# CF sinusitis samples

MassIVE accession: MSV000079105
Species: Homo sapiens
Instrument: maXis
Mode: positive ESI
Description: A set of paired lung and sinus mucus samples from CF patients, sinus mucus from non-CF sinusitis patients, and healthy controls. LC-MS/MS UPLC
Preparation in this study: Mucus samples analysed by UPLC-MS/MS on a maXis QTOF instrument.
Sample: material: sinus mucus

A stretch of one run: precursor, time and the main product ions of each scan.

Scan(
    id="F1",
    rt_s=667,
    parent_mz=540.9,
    productMz=[201.0, 135.0, 130.0, 159.0, 227.0, 442.9, 268.0, 244.9, 264.3, 254.3],
    intensity=[100, 31, 24, 23, 15, 14, 13, 13, 13, 13]
)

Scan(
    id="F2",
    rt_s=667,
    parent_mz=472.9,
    productMz=[201.0, 135.0, 471.3, 189.1, 130.0, 199.0, 287.2, 308.9, 425.3, 159.0],
    intensity=[100, 97, 48, 37, 35, 34, 33, 32, 32, 31]
)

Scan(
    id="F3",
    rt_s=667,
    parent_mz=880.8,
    productMz=[227.0, 608.9, 741.9, 472.9, 605.9, 744.8, 537.9, 540.9, 609.9, 799.2],
    intensity=[100, 40, 37, 35, 35, 34, 33, 33, 30, 30]
)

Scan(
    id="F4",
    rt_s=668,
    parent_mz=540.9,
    productMz=[201.0, 135.0, 271.0, 541.1, 227.0, 282.3, 408.2, 133.0, 159.0, 391.9],
    intensity=[100, 26, 24, 22, 22, 19, 18, 17, 17, 17]
)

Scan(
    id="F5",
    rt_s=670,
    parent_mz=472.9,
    productMz=[201.0, 123.1, 135.0, 198.0, 471.3, 267.0, 123.0, 130.0, 223.0, 226.9],
    intensity=[100, 86, 70, 65, 62, 56, 52, 48, 48, 48]
)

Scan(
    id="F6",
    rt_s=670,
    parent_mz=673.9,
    productMz=[227.0, 266.0, 201.0, 336.9, 269.0, 186.8, 159.0, 333.9, 666.8, 369.4],
    intensity=[100, 60, 45, 45, 32, 29, 27, 25, 24, 23]
)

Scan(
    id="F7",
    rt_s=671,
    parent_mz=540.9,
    productMz=[201.0, 130.0, 159.0, 271.0, 539.3, 164.1, 242.9, 267.1, 136.1, 100.1],
    intensity=[100, 31, 21, 19, 15, 13, 13, 13, 13, 12]
)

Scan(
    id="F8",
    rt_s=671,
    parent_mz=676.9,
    productMz=[201.0, 336.9, 227.0, 266.0, 271.0, 404.9, 466.9, 182.2, 508.1, 268.9],
    intensity=[100, 95, 75, 59, 41, 34, 26, 23, 22, 22]
)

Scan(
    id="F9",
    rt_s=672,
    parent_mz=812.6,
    productMz=[150.1, 227.0, 151.1, 271.0, 402.0, 266.0, 336.9, 267.0, 184.1, 201.0],
    intensity=[100, 20, 18, 12, 11, 11, 9, 9, 8, 8]
)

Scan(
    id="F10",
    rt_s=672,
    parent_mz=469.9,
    productMz=[130.0, 198.0, 201.0, 159.0, 227.0, 251.1, 402.2, 330.9, 266.0, 398.9],
    intensity=[100, 70, 49, 44, 39, 38, 29, 26, 25, 25]
)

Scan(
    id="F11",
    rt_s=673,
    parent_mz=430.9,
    productMz=[159.0, 227.0, 160.0, 91.0, 312.3, 431.2, 307.2, 161.0, 373.3, 150.1],
    intensity=[100, 54, 29, 18, 17, 16, 15, 14, 13, 13]
)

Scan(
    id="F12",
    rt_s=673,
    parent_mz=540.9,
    productMz=[201.0, 227.0, 271.0, 538.4, 130.0, 464.5, 339.9, 223.1, 517.8, 159.0],
    intensity=[100, 35, 32, 26, 22, 20, 19, 18, 18, 17]
)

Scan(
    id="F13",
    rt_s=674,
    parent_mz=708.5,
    productMz=[663.5, 607.4, 551.3, 608.4, 664.5, 266.0, 227.0, 551.4, 362.9, 609.4],
    intensity=[100, 76, 41, 32, 29, 15, 13, 13, 12, 12]
)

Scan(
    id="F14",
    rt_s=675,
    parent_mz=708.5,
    productMz=[607.4, 663.5, 664.5, 608.4, 551.3, 495.3, 227.0, 159.0, 552.3, 609.4],
    intensity=[100, 86, 64, 32, 29, 29, 25, 24, 21, 20]
)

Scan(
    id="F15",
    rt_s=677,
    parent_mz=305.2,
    productMz=[305.2, 213.2, 199.1, 289.2, 212.2, 91.1, 130.0, 292.1, 290.2],
    intensity=[100, 23, 22, 22, 20, 19, 11, 6, 4]
)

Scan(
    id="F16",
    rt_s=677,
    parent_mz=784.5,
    productMz=[122.1, 227.0, 607.4, 664.4, 118.1, 663.5, 446.9, 452.8, 721.5, 534.8],
    intensity=[100, 15, 14, 12, 11, 9, 9, 8, 8, 7]
)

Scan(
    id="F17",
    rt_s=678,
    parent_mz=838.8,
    productMz=[227.0, 430.9, 362.9, 498.9, 173.1, 294.9, 500.9, 172.1, 242.9, 567.3],
    intensity=[100, 86, 75, 34, 30, 25, 11, 10, 10, 10]
)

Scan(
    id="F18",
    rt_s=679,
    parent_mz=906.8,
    productMz=[430.9, 362.9, 498.9, 566.9, 227.0, 201.0, 634.9, 768.4, 159.0, 186.0],
    intensity=[100, 69, 41, 38, 32, 23, 19, 17, 16, 15]
)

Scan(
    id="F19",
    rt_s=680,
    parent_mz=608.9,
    productMz=[201.0, 271.0, 130.0, 227.0, 336.9, 135.0, 159.0, 451.2, 91.0, 420.8],
    intensity=[100, 43, 24, 22, 22, 22, 20, 15, 14, 14]
)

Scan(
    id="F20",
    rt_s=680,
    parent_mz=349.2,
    productMz=[349.2, 349.3, 347.2, 219.1, 216.0, 143.0, 162.9, 347.2, 213.0, 346.4],
    intensity=[100, 17, 16, 15, 14, 13, 12, 11, 10, 10]
)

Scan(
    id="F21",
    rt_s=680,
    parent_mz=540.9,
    productMz=[201.0, 266.0, 135.0, 130.0, 254.3, 227.0, 179.0, 159.0, 202.0, 538.3],
    intensity=[100, 31, 23, 20, 16, 15, 15, 15, 15, 15]
)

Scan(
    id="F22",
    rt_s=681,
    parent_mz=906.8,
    productMz=[430.9, 362.9, 227.0, 634.9, 498.9, 566.9, 159.0, 294.9, 256.2, 130.0],
    intensity=[100, 74, 65, 30, 25, 21, 21, 21, 18, 17]
)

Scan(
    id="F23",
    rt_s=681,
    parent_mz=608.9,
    productMz=[201.0, 227.0, 271.0, 159.0, 266.0, 508.9, 336.9, 195.0, 284.3, 363.0],
    intensity=[100, 72, 44, 27, 22, 18, 16, 16, 15, 14]
)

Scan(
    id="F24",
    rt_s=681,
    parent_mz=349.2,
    productMz=[349.2, 242.1, 337.1, 205.0, 347.2, 347.2, 213.0, 228.0, 179.1, 277.1],
    intensity=[100, 42, 38, 35, 33, 32, 31, 31, 27, 26]
)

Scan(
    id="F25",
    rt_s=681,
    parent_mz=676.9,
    productMz=[336.9, 404.9, 201.0, 227.0, 407.0, 540.9, 226.0, 472.9, 266.0, 401.9],
    intensity=[100, 67, 60, 43, 40, 38, 34, 31, 29, 27]
)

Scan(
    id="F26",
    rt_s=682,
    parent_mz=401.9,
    productMz=[130.0, 145.0, 362.9, 133.0, 357.2, 283.3, 159.0, 198.0, 284.3, 233.1],
    intensity=[100, 30, 29, 27, 26, 22, 21, 21, 21, 19]
)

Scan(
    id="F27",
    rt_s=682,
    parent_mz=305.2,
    productMz=[305.2, 212.2, 152.1, 198.1, 92.1, 275.2, 149.0, 213.2, 264.2, 212.3],
    intensity=[100, 47, 40, 34, 32, 32, 30, 29, 21, 15]
)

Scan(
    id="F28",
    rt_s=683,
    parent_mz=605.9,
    productMz=[201.0, 266.0, 159.0, 227.0, 135.0, 385.0, 269.0, 362.9, 228.0, 179.1],
    intensity=[100, 54, 35, 32, 15, 14, 14, 14, 14, 13]
)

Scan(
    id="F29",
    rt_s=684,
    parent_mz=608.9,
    productMz=[201.0, 227.0, 271.0, 336.9, 266.0, 526.9, 541.4, 133.0, 395.3, 239.0],
    intensity=[100, 32, 31, 17, 13, 11, 11, 10, 10, 10]
)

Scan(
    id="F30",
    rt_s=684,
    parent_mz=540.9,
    productMz=[201.0, 135.0, 538.6, 540.9, 159.0, 160.0, 269.0, 282.3, 266.0, 539.4],
    intensity=[100, 32, 21, 16, 15, 15, 15, 14, 14, 14]
)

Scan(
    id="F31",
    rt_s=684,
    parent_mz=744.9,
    productMz=[227.0, 469.9, 540.9, 472.9, 336.9, 430.9, 404.9, 266.0, 159.0, 475.0],
    intensity=[100, 81, 63, 62, 58, 43, 42, 40, 40, 39]
)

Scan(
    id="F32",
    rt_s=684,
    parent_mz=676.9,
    productMz=[227.0, 404.9, 336.9, 201.0, 198.0, 540.9, 266.0, 271.0, 342.2, 405.9],
    intensity=[100, 82, 76, 63, 50, 48, 44, 40, 32, 32]
)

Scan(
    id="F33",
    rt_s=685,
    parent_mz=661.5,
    productMz=[661.5, 227.0, 159.0, 131.0, 172.1, 268.3, 362.9, 391.0, 249.2, 254.3],
    intensity=[100, 30, 18, 16, 15, 15, 13, 12, 12, 12]
)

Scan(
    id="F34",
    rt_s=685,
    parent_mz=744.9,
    productMz=[227.0, 472.9, 540.9, 404.9, 430.9, 362.9, 336.9, 469.9, 566.9, 537.9],
    intensity=[100, 68, 31, 29, 29, 27, 26, 25, 24, 23]
)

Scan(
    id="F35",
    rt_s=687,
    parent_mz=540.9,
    productMz=[201.0, 227.0, 198.0, 213.9, 398.9, 271.0, 100.1, 123.0, 254.3, 202.0],
    intensity=[100, 21, 17, 16, 14, 14, 13, 13, 13, 12]
)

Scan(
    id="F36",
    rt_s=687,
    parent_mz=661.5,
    productMz=[661.5, 227.0, 230.9, 506.9, 321.0, 424.9, 502.9, 646.8, 191.0, 228.0],
    intensity=[100, 79, 58, 43, 40, 32, 32, 31, 30, 30]
)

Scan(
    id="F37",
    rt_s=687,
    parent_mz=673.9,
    productMz=[201.0, 227.0, 266.0, 159.0, 336.9, 150.1, 268.9, 151.1, 202.0, 481.8],
    intensity=[100, 92, 84, 63, 49, 43, 31, 29, 26, 26]
)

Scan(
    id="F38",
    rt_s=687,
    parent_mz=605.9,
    productMz=[201.0, 227.0, 266.0, 130.0, 159.0, 135.0, 197.0, 227.0, 307.1, 404.9],
    intensity=[100, 51, 45, 38, 26, 24, 18, 18, 17, 16]
)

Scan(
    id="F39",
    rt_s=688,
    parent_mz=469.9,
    productMz=[198.0, 130.0, 201.0, 153.1, 199.0, 266.0, 226.9, 222.0, 159.0, 123.0],
    intensity=[100, 86, 74, 33, 33, 32, 28, 26, 25, 24]
)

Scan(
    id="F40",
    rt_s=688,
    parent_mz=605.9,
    productMz=[201.0, 227.0, 266.0, 130.0, 279.1, 247.0, 291.0, 280.3, 166.2, 403.1],
    intensity=[100, 90, 69, 36, 19, 18, 17, 16, 16, 16]
)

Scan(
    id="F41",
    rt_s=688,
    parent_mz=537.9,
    productMz=[201.0, 227.0, 130.0, 535.3, 266.3, 282.3, 343.0, 243.9, 401.2, 519.6],
    intensity=[100, 92, 60, 54, 49, 48, 47, 46, 45, 45]
)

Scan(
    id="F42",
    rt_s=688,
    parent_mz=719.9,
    productMz=[271.0, 378.9, 311.9, 227.0, 266.0, 434.9, 371.1, 444.9, 399.9, 430.9],
    intensity=[100, 63, 49, 48, 48, 41, 40, 38, 37, 37]
)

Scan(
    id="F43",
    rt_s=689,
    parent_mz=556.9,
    productMz=[159.0, 216.9, 228.0, 227.0, 201.0, 308.9, 336.9, 141.0, 198.0, 289.2],
    intensity=[100, 53, 49, 42, 38, 30, 29, 28, 28, 25]
)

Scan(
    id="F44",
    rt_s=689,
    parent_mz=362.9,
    productMz=[159.0, 227.0, 91.0, 230.1, 363.2, 161.0, 160.0, 269.3, 295.1, 232.1],
    intensity=[100, 25, 22, 18, 17, 12, 12, 11, 11, 9]
)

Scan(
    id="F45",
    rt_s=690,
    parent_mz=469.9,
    productMz=[130.0, 198.0, 409.2, 50.9, 201.0, 303.2, 199.0, 470.2, 131.0, 223.1],
    intensity=[100, 22, 19, 18, 18, 18, 17, 17, 16, 16]
)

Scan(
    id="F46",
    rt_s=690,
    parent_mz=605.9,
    productMz=[266.0, 201.0, 227.0, 198.0, 284.3, 336.9, 430.9, 214.1, 248.0, 602.5],
    intensity=[100, 80, 54, 29, 27, 27, 27, 26, 26, 25]
)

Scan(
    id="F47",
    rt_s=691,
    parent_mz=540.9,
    productMz=[201.0, 336.9, 271.0, 266.0, 227.0, 269.0, 159.0, 135.0, 272.0, 160.0],
    intensity=[100, 67, 58, 44, 28, 25, 25, 19, 17, 17]
)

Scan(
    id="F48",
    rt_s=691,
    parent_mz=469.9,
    productMz=[130.0, 201.0, 159.0, 266.0, 167.1, 308.9, 197.0, 352.9, 470.3, 135.0],
    intensity=[100, 71, 48, 39, 36, 36, 34, 34, 33, 32]
)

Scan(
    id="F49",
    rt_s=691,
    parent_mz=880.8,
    productMz=[227.0, 266.0, 430.9, 542.9, 470.9, 877.7, 878.7, 472.9, 402.9, 880.9],
    intensity=[100, 58, 50, 43, 37, 36, 36, 34, 32, 29]
)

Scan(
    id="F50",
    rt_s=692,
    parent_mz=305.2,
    productMz=[305.2, 212.2, 294.0, 275.2, 172.1, 303.1, 305.3],
    intensity=[100, 74, 44, 42, 34, 34, 14]
)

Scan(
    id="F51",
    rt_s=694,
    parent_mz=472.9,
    productMz=[135.0, 130.0, 159.0, 205.0, 131.0, 323.2, 339.2, 133.0, 257.0, 422.8],
    intensity=[100, 61, 50, 27, 26, 26, 24, 23, 22, 21]
)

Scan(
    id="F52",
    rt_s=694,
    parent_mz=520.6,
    productMz=[520.6, 518.6, 141.0, 227.0, 143.0, 366.9, 367.9, 320.2, 386.2, 136.1],
    intensity=[100, 35, 34, 34, 29, 29, 26, 25, 22, 21]
)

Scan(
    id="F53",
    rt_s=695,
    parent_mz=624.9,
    productMz=[216.9, 227.0, 159.0, 271.0, 218.9, 621.4, 198.0, 228.0, 354.9, 249.1],
    intensity=[100, 90, 80, 42, 37, 32, 32, 30, 30, 29]
)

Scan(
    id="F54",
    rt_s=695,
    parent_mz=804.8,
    productMz=[227.0, 362.9, 159.0, 465.2, 117.1, 216.9, 498.9, 422.9, 600.9, 529.1],
    intensity=[100, 93, 72, 66, 64, 62, 54, 49, 48, 47]
)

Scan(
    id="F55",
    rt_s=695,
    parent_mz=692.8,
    productMz=[227.0, 352.9, 420.9, 430.9, 159.0, 362.9, 567.8, 271.0, 498.9, 566.9],
    intensity=[100, 99, 80, 55, 43, 36, 32, 29, 29, 29]
)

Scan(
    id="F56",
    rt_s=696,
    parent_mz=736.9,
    productMz=[227.0, 362.9, 463.9, 396.9, 498.9, 449.8, 600.0, 691.9, 228.0, 466.3],
    intensity=[100, 80, 35, 35, 34, 33, 33, 32, 31, 30]
)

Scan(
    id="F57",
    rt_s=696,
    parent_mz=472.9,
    productMz=[201.0, 135.0, 150.1, 421.9, 375.3, 471.3, 159.0, 121.1, 271.0, 366.9],
    intensity=[100, 81, 55, 51, 48, 47, 45, 42, 41, 40]
)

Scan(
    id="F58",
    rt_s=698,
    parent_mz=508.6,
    productMz=[508.6, 270.3, 153.1, 371.2, 240.2, 198.0, 506.6, 205.1, 337.9, 372.2],
    intensity=[100, 21, 18, 18, 17, 16, 16, 15, 15, 15]
)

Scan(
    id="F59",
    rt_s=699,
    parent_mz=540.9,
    productMz=[201.0, 254.3, 227.0, 266.0, 135.0, 271.0, 255.3, 229.0, 187.1, 323.1],
    intensity=[100, 50, 48, 28, 27, 27, 21, 21, 21, 21]
)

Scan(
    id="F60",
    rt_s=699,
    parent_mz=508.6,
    productMz=[508.6, 246.9, 245.0, 264.0, 506.7, 138.1, 123.0, 506.8, 372.2, 406.2],
    intensity=[100, 11, 9, 9, 9, 9, 9, 9, 9, 9]
)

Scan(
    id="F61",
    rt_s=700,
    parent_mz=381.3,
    productMz=[108.0, 159.0, 340.4, 55.8, 150.1, 174.9, 262.2, 145.2],
    intensity=[100, 73, 35, 34, 34, 27, 25, 5]
)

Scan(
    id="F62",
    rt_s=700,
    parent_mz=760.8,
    productMz=[227.0, 352.9, 184.1, 216.9, 420.9, 159.0, 472.9, 201.0, 430.9, 95.1],
    intensity=[100, 83, 80, 56, 50, 39, 39, 26, 26, 24]
)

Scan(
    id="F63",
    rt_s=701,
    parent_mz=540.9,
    productMz=[201.0, 159.0, 422.2, 235.1, 283.3, 286.3, 131.0, 144.0, 282.3, 192.9],
    intensity=[100, 34, 19, 18, 18, 18, 17, 17, 17, 17]
)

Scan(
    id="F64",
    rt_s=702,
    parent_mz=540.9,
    productMz=[201.0, 130.0, 254.3, 271.0, 227.0, 135.0, 507.3, 335.2, 159.0, 538.6],
    intensity=[100, 27, 24, 24, 23, 23, 18, 17, 16, 15]
)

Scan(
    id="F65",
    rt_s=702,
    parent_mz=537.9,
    productMz=[201.0, 159.0, 266.0, 282.3, 130.0, 198.0, 230.9, 265.0, 227.0, 537.6],
    intensity=[100, 41, 36, 33, 32, 28, 23, 21, 20, 20]
)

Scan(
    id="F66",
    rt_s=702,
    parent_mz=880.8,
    productMz=[227.0, 608.9, 823.3, 472.9, 469.9, 413.3, 286.0, 542.9, 294.9, 790.3],
    intensity=[100, 68, 45, 41, 40, 32, 31, 31, 31, 29]
)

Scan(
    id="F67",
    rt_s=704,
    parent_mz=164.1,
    productMz=[135.1, 134.1, 136.1, 148.1, 120.1, 164.1, 149.1, 107.1, 121.1, 96.0],
    intensity=[100, 58, 36, 35, 26, 25, 24, 19, 17, 11]
)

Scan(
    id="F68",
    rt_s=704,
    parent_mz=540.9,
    productMz=[201.0, 198.0, 135.0, 227.0, 266.0, 538.6, 240.9, 331.9, 538.8, 282.3],
    intensity=[100, 37, 37, 20, 15, 13, 12, 12, 12, 11]
)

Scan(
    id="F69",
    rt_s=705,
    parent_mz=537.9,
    productMz=[201.0, 130.0, 227.0, 266.0, 520.6, 159.0, 301.2, 211.1, 222.0, 282.3],
    intensity=[100, 55, 50, 40, 36, 32, 23, 19, 18, 18]
)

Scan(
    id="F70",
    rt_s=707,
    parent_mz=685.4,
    productMz=[685.4, 227.0, 201.0, 434.9, 583.9, 304.3, 625.8, 150.1, 266.0, 479.0],
    intensity=[100, 46, 27, 23, 22, 21, 21, 20, 20, 20]
)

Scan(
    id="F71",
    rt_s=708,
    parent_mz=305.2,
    productMz=[305.2, 91.1, 212.2, 159.1, 288.2, 276.2, 273.1, 287.1, 286.1],
    intensity=[100, 81, 63, 49, 49, 40, 39, 39, 29]
)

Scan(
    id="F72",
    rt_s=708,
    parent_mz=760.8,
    productMz=[227.0, 216.9, 362.9, 352.9, 421.9, 184.1, 404.9, 135.0, 554.3, 659.8],
    intensity=[100, 87, 84, 73, 53, 38, 37, 35, 34, 34]
)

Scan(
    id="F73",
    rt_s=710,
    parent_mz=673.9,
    productMz=[201.0, 266.0, 336.9, 227.0, 159.0, 198.0, 379.9, 404.9, 671.4, 202.0],
    intensity=[100, 94, 51, 50, 50, 32, 19, 19, 18, 18]
)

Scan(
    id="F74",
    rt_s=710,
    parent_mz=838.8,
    productMz=[430.9, 227.0, 362.9, 294.9, 498.9, 363.9, 432.9, 566.9, 216.9, 600.9],
    intensity=[100, 98, 56, 37, 37, 16, 15, 11, 11, 11]
)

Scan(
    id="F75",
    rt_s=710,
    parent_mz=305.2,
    productMz=[212.2, 305.2, 90.6, 91.1, 303.2, 177.1, 227.0, 290.2, 213.2, 263.2],
    intensity=[100, 95, 42, 40, 31, 29, 28, 24, 23, 11]
)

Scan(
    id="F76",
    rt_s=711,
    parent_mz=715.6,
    productMz=[647.6, 227.0, 648.6, 375.9, 271.0, 649.6, 378.9, 430.9, 384.3, 647.9],
    intensity=[100, 65, 61, 33, 27, 25, 24, 23, 22, 22]
)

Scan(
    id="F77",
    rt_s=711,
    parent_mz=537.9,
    productMz=[201.0, 130.0, 266.0, 226.9, 159.0, 254.3, 198.0, 294.9, 249.2, 358.0],
    intensity=[100, 60, 22, 21, 21, 21, 20, 16, 15, 15]
)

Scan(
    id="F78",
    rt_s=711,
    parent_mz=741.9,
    productMz=[227.0, 201.0, 336.9, 266.0, 362.9, 401.9, 135.0, 222.1, 381.3, 397.1],
    intensity=[100, 98, 96, 56, 56, 31, 25, 23, 23, 22]
)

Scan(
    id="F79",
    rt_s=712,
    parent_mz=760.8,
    productMz=[227.0, 135.0, 294.9, 418.9, 362.9, 216.9, 423.0, 490.9, 655.2, 201.0],
    intensity=[100, 64, 44, 43, 40, 35, 32, 29, 28, 27]
)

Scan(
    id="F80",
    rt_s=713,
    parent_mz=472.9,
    productMz=[201.0, 130.0, 159.0, 200.1, 199.0, 157.0, 172.1, 227.0, 311.3, 471.3],
    intensity=[100, 61, 61, 51, 38, 33, 32, 32, 31, 27]
)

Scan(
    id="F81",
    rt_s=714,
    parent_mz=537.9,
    productMz=[201.0, 130.0, 266.0, 198.0, 516.4, 159.0, 283.3, 535.3, 226.9, 492.6],
    intensity=[100, 35, 29, 28, 21, 20, 20, 19, 18, 18]
)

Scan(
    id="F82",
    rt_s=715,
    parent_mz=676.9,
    productMz=[201.0, 227.0, 336.9, 362.9, 159.0, 430.9, 268.9, 266.0, 198.0, 228.0],
    intensity=[100, 64, 36, 31, 27, 27, 23, 22, 21, 21]
)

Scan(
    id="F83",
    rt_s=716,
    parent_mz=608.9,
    productMz=[201.0, 266.0, 227.0, 159.0, 271.0, 606.4, 408.0, 147.0, 228.0, 202.0],
    intensity=[100, 34, 31, 25, 23, 20, 17, 16, 16, 16]
)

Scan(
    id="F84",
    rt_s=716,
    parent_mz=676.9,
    productMz=[227.0, 266.0, 201.0, 401.9, 430.9, 472.9, 404.9, 336.9, 362.9, 475.0],
    intensity=[100, 81, 77, 77, 74, 73, 66, 62, 60, 46]
)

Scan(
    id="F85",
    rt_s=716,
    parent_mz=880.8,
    productMz=[608.9, 226.9, 540.9, 648.6, 430.9, 336.9, 676.9, 647.6, 709.5, 610.9],
    intensity=[100, 84, 56, 56, 52, 51, 51, 46, 44, 40]
)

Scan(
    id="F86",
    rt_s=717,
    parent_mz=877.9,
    productMz=[227.0, 472.9, 430.9, 294.9, 266.0, 404.9, 159.0, 336.9, 500.9, 362.9],
    intensity=[100, 71, 65, 58, 56, 50, 38, 38, 34, 33]
)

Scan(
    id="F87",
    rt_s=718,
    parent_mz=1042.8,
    productMz=[227.0, 634.9, 430.9, 702.9, 498.9, 770.9, 159.0, 566.9, 648.6, 345.2],
    intensity=[100, 59, 54, 53, 52, 49, 41, 40, 32, 27]
)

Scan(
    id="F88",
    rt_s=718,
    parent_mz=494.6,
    productMz=[494.6, 218.9, 254.3, 242.3, 452.4, 227.0, 420.9, 230.9, 159.0, 452.5],
    intensity=[100, 13, 13, 12, 12, 11, 10, 10, 10, 9]
)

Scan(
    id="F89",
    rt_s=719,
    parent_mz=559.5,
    productMz=[559.5, 227.0, 159.0, 216.9, 434.9, 525.4, 559.4, 130.0, 508.9, 230.9],
    intensity=[100, 23, 22, 16, 7, 7, 7, 7, 6, 6]
)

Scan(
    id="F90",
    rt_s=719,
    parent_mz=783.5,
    productMz=[647.6, 648.6, 159.0, 227.0, 648.6, 266.0, 184.1, 333.3, 729.5, 468.9],
    intensity=[100, 58, 58, 44, 36, 29, 26, 22, 22, 21]
)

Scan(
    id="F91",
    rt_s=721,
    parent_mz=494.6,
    productMz=[494.6, 252.1, 381.3, 386.8, 227.0, 452.5, 321.3, 407.2, 453.5, 197.1],
    intensity=[100, 12, 12, 11, 9, 9, 9, 9, 9, 9]
)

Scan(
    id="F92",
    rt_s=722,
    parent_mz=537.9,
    productMz=[227.0, 130.0, 201.0, 198.0, 282.3, 254.3, 299.3, 281.3, 266.0, 232.9],
    intensity=[100, 79, 74, 42, 40, 33, 33, 32, 29, 28]
)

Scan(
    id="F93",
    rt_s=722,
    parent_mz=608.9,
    productMz=[201.0, 266.0, 336.9, 227.0, 271.0, 337.9, 404.9, 334.0, 272.0, 195.1],
    intensity=[100, 48, 46, 41, 27, 23, 19, 18, 14, 13]
)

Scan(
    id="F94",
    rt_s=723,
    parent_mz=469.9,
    productMz=[130.0, 201.0, 222.0, 467.3, 380.9, 468.2, 179.1, 227.0, 353.2, 159.0],
    intensity=[100, 68, 27, 24, 23, 21, 20, 20, 19, 19]
)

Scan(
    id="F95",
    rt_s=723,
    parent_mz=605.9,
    productMz=[201.0, 266.0, 227.0, 381.3, 604.3, 130.0, 249.2, 159.0, 408.9, 492.5],
    intensity=[100, 47, 42, 22, 22, 19, 18, 17, 17, 16]
)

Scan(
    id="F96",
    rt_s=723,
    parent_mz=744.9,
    productMz=[266.0, 336.9, 404.9, 227.0, 271.0, 201.0, 159.0, 472.9, 605.5, 407.0],
    intensity=[100, 90, 83, 74, 54, 53, 44, 39, 35, 33]
)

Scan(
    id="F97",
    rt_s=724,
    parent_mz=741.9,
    productMz=[266.0, 227.0, 201.0, 362.9, 336.9, 404.9, 401.9, 159.0, 198.0, 233.1],
    intensity=[100, 88, 78, 67, 62, 54, 49, 37, 33, 29]
)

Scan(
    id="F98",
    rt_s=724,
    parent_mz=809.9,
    productMz=[150.1, 266.0, 401.9, 336.9, 227.0, 430.9, 472.9, 159.0, 362.9, 404.9],
    intensity=[100, 71, 59, 52, 46, 39, 38, 35, 32, 32]
)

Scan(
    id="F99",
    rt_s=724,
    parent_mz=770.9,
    productMz=[227.0, 362.9, 430.9, 159.0, 228.0, 294.9, 363.9, 634.9, 183.1, 184.1],
    intensity=[100, 72, 36, 18, 16, 12, 10, 8, 8, 8]
)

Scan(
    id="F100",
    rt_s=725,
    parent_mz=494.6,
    productMz=[494.6, 454.3, 159.0, 227.0, 249.1, 254.3, 452.5, 436.5, 494.2, 494.3],
    intensity=[100, 11, 11, 11, 11, 10, 8, 8, 8, 8]
)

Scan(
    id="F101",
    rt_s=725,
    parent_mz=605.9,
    productMz=[201.0, 266.0, 130.0, 227.0, 159.0, 502.9, 434.9, 404.9, 162.9, 298.9],
    intensity=[100, 61, 53, 48, 31, 21, 21, 19, 19, 19]
)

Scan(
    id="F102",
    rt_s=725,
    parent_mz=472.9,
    productMz=[135.0, 130.0, 201.0, 471.3, 133.0, 199.0, 159.0, 290.9, 199.1, 267.0],
    intensity=[100, 65, 58, 57, 40, 36, 36, 36, 33, 33]
)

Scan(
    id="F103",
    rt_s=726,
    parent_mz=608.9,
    productMz=[227.0, 201.0, 336.9, 271.0, 266.0, 404.9, 405.9, 472.9, 559.0, 108.0],
    intensity=[100, 93, 59, 37, 36, 25, 18, 17, 16, 16]
)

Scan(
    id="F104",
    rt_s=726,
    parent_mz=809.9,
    productMz=[150.1, 266.0, 227.0, 362.9, 336.9, 469.9, 201.0, 159.0, 404.9, 130.0],
    intensity=[100, 44, 39, 37, 22, 22, 20, 20, 19, 18]
)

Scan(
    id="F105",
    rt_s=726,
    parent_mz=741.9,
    productMz=[472.9, 227.0, 404.9, 336.9, 401.9, 430.9, 540.9, 266.0, 498.9, 101.0],
    intensity=[100, 86, 78, 73, 66, 56, 53, 45, 42, 41]
)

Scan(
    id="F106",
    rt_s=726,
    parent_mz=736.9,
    productMz=[227.0, 362.9, 296.0, 430.9, 266.0, 243.9, 380.4, 465.2, 532.9, 430.9],
    intensity=[100, 50, 33, 32, 29, 28, 27, 27, 26, 26]
)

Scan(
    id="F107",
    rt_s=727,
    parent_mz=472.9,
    productMz=[471.3, 159.0, 201.0, 135.0, 136.0, 227.0, 133.0, 429.3, 197.1, 391.2],
    intensity=[100, 79, 71, 69, 66, 64, 44, 41, 38, 37]
)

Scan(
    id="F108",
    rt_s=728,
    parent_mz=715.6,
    productMz=[647.6, 648.6, 227.0, 271.0, 649.6, 174.9, 446.9, 363.9, 404.9, 599.5],
    intensity=[100, 57, 46, 33, 31, 27, 27, 26, 24, 24]
)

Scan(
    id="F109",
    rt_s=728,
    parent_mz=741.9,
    productMz=[336.9, 227.0, 201.0, 266.0, 159.0, 404.9, 243.9, 362.9, 472.9, 607.4],
    intensity=[100, 98, 65, 52, 39, 26, 25, 25, 25, 23]
)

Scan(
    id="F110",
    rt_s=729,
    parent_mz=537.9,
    productMz=[227.0, 201.0, 266.0, 130.0, 198.0, 159.0, 193.1, 492.6, 283.4, 156.2],
    intensity=[100, 75, 70, 66, 60, 57, 42, 39, 37, 36]
)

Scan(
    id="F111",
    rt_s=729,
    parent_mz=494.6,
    productMz=[494.6, 492.3, 159.0, 492.8, 135.0, 197.1, 460.3, 327.2, 231.1, 358.1],
    intensity=[100, 29, 29, 29, 27, 26, 25, 23, 23, 21]
)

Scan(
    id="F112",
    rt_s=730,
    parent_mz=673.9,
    productMz=[227.0, 266.0, 336.9, 469.9, 401.9, 362.9, 404.9, 201.0, 136.0, 159.0],
    intensity=[100, 92, 64, 62, 32, 26, 26, 22, 19, 18]
)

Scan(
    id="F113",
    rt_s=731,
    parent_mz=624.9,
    productMz=[227.0, 216.9, 159.0, 310.0, 624.6, 592.9, 359.4, 201.0, 240.3, 191.0],
    intensity=[100, 62, 33, 28, 27, 27, 23, 23, 23, 20]
)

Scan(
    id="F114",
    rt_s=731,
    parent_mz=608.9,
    productMz=[201.0, 227.0, 159.0, 271.0, 266.0, 336.9, 135.0, 270.0, 407.1, 268.0],
    intensity=[100, 23, 23, 23, 19, 17, 15, 14, 11, 11]
)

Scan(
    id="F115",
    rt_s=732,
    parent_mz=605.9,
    productMz=[201.0, 227.0, 266.0, 130.0, 330.9, 279.1, 159.0, 133.0, 150.1, 336.9],
    intensity=[100, 40, 31, 26, 16, 16, 15, 15, 15, 14]
)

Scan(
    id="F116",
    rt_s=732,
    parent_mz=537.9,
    productMz=[201.0, 227.0, 159.0, 130.0, 266.0, 283.3, 254.3, 129.0, 283.3, 199.0],
    intensity=[100, 55, 52, 37, 34, 31, 23, 23, 23, 22]
)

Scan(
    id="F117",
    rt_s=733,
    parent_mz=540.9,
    productMz=[201.0, 135.0, 130.0, 254.3, 199.0, 538.8, 150.1, 196.1, 277.2, 337.9],
    intensity=[100, 75, 34, 32, 26, 23, 23, 22, 22, 22]
)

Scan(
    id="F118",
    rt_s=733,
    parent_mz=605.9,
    productMz=[201.0, 227.0, 266.0, 159.0, 196.1, 232.1, 596.5, 103.0, 401.9, 298.9],
    intensity=[100, 67, 60, 34, 25, 18, 18, 18, 18, 17]
)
